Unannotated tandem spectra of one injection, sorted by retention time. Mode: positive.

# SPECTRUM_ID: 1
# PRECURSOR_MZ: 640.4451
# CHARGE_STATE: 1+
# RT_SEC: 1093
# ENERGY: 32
Peak m/z & Relative intensity \\
140.000 & 38 \\
142.017 & 19 \\
154.017 & 34 \\
168.032 & 16 \\
181.054 & 19 \\
182.010 & 25 \\
184.027 & 100 \\
188.022 & 19 \\
196.028 & 64 \\
198.043 & 47 \\
200.022 & 38 \\
202.037 & 44 \\
209.085 & 20 \\
210.043 & 28 \\
212.059 & 52 \\
214.038 & 55 \\
216.052 & 25 \\
223.101 & 23 \\
226.075 & 33 \\
228.054 & 22 \\
240.090 & 29 \\
254.109 & 24 \\
268.123 & 20 \\
282.136 & 21 \\
338.199 & 47 \\
546.421 & 19 \\
594.435 & 26 \\
640.440 & 22 \\
$$$$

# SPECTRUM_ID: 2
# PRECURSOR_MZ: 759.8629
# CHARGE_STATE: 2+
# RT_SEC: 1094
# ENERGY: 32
Peak m/z & Relative intensity \\
125.000 & 6 \\
184.073 & 100 \\
185.077 & 16 \\
$$$$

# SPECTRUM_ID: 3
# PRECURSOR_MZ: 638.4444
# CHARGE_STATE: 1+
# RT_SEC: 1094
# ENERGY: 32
Peak m/z & Relative intensity \\
90.976 & 5 \\
264.267 & 30 \\
265.271 & 5 \\
328.193 & 18 \\
336.202 & 6 \\
354.209 & 100 \\
368.228 & 7 \\
482.789 & 4 \\
574.425 & 8 \\
590.433 & 5 \\
592.437 & 22 \\
$$$$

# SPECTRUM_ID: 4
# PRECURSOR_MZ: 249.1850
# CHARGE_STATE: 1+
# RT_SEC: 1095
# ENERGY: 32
Peak m/z & Relative intensity \\
67.935 & 1 \\
69.071 & 1 \\
96.938 & 1 \\
105.034 & 1 \\
115.076 & 1 \\
116.984 & 1 \\
131.000 & 1 \\
132.959 & 1 \\
145.968 & 1 \\
146.976 & 3 \\
147.991 & 3 \\
161.098 & 1 \\
170.993 & 1 \\
189.007 & 3 \\
190.013 & 1 \\
193.997 & 1 \\
204.999 & 1 \\
209.879 & 1 \\
217.010 & 1 \\
221.043 & 1 \\
227.953 & 3 \\
233.153 & 10 \\
235.015 & 1 \\
236.958 & 2 \\
249.186 & 100 \\
$$$$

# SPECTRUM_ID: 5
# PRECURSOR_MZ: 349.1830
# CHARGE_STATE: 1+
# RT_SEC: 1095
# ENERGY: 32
Peak m/z & Relative intensity \\
65.940 & 1 \\
80.948 & 1 \\
90.977 & 1 \\
139.015 & 1 \\
196.975 & 1 \\
199.871 & 1 \\
200.877 & 5 \\
214.894 & 1 \\
215.019 & 1 \\
216.875 & 4 \\
217.880 & 1 \\
218.890 & 4 \\
228.873 & 1 \\
272.983 & 7 \\
302.946 & 6 \\
320.960 & 8 \\
349.183 & 100 \\
$$$$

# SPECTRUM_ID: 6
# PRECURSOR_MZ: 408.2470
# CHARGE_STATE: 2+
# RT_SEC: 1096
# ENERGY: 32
Peak m/z & Relative intensity \\
59.311 & 6 \\
67.054 & 6 \\
80.948 & 15 \\
86.096 & 45 \\
125.001 & 10 \\
163.015 & 15 \\
184.073 & 33 \\
186.008 & 9 \\
189.006 & 8 \\
190.004 & 11 \\
302.792 & 10 \\
337.168 & 12 \\
338.080 & 10 \\
338.161 & 40 \\
419.259 & 11 \\
478.328 & 100 \\
479.329 & 23 \\
502.331 & 11 \\
$$$$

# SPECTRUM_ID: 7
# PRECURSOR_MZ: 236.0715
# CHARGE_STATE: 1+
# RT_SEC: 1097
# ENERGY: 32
Peak m/z & Relative intensity \\
51.940 & 17 \\
80.948 & 11 \\
82.945 & 8 \\
83.930 & 11 \\
86.097 & 8 \\
101.941 & 10 \\
105.033 & 14 \\
106.944 & 11 \\
106.964 & 17 \\
107.962 & 100 \\
108.959 & 17 \\
109.957 & 9 \\
119.951 & 11 \\
121.976 & 8 \\
125.971 & 38 \\
127.968 & 12 \\
130.943 & 16 \\
139.989 & 8 \\
144.958 & 8 \\
174.006 & 69 \\
176.022 & 41 \\
181.925 & 9 \\
189.957 & 10 \\
193.998 & 12 \\
204.018 & 8 \\
207.969 & 19 \\
208.047 & 11 \\
221.954 & 15 \\
$$$$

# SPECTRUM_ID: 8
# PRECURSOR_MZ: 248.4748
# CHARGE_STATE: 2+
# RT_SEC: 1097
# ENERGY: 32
Peak m/z & Relative intensity \\
57.070 & 23 \\
96.938 & 20 \\
99.044 & 26 \\
128.965 & 18 \\
133.976 & 16 \\
146.974 & 33 \\
147.990 & 40 \\
159.065 & 63 \\
161.098 & 19 \\
186.006 & 23 \\
188.023 & 63 \\
189.006 & 38 \\
193.996 & 15 \\
203.021 & 20 \\
205.008 & 17 \\
216.022 & 18 \\
217.006 & 23 \\
220.043 & 19 \\
220.445 & 51 \\
227.452 & 100 \\
227.953 & 40 \\
229.451 & 19 \\
233.156 & 43 \\
234.030 & 40 \\
234.460 & 27 \\
236.456 & 50 \\
236.958 & 32 \\
289.921 & 30 \\
$$$$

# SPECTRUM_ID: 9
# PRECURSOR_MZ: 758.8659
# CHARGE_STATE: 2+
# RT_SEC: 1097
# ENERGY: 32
Peak m/z & Relative intensity \\
125.000 & 5 \\
184.073 & 100 \\
$$$$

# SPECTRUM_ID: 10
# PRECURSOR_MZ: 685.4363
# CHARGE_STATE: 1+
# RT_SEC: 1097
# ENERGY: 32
Peak m/z & Relative intensity \\
90.050 & 1 \\
126.955 & 1 \\
184.074 & 4 \\
685.434 & 100 \\
$$$$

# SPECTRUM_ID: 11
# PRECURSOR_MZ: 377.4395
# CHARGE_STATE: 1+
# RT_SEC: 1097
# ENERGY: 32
Peak m/z & Relative intensity \\
67.935 & 8 \\
90.977 & 14 \\
202.874 & 17 \\
218.870 & 10 \\
278.940 & 18 \\
296.953 & 28 \\
297.945 & 9 \\
308.976 & 8 \\
312.372 & 14 \\
314.962 & 12 \\
316.959 & 12 \\
317.377 & 8 \\
321.378 & 17 \\
321.872 & 12 \\
328.399 & 16 \\
328.902 & 12 \\
337.402 & 10 \\
337.907 & 12 \\
340.401 & 29 \\
340.906 & 14 \\
346.916 & 13 \\
347.421 & 10 \\
348.905 & 8 \\
349.408 & 100 \\
349.906 & 47 \\
350.162 & 8 \\
356.417 & 10 \\
358.414 & 18 \\
$$$$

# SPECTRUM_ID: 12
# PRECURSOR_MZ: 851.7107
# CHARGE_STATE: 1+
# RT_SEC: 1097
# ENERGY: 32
Peak m/z & Relative intensity \\
67.055 & 4 \\
69.069 & 4 \\
81.070 & 5 \\
83.086 & 2 \\
95.086 & 8 \\
109.101 & 3 \\
121.101 & 4 \\
374.838 & 2 \\
571.470 & 3 \\
573.469 & 3 \\
575.506 & 7 \\
595.471 & 5 \\
597.489 & 4 \\
851.711 & 100 \\
$$$$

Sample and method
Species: Homo sapiens
Mass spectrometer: Thermo Q Exactive HF-X Orbitrap
Sample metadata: material: seminal plasma; clinical group: low semen quality; birth outcome: Not-live birth; chromatography: Reversed phase; Acquity UPLC HSS T3 C18 (100 x 2.1mm, 1.8um)
Data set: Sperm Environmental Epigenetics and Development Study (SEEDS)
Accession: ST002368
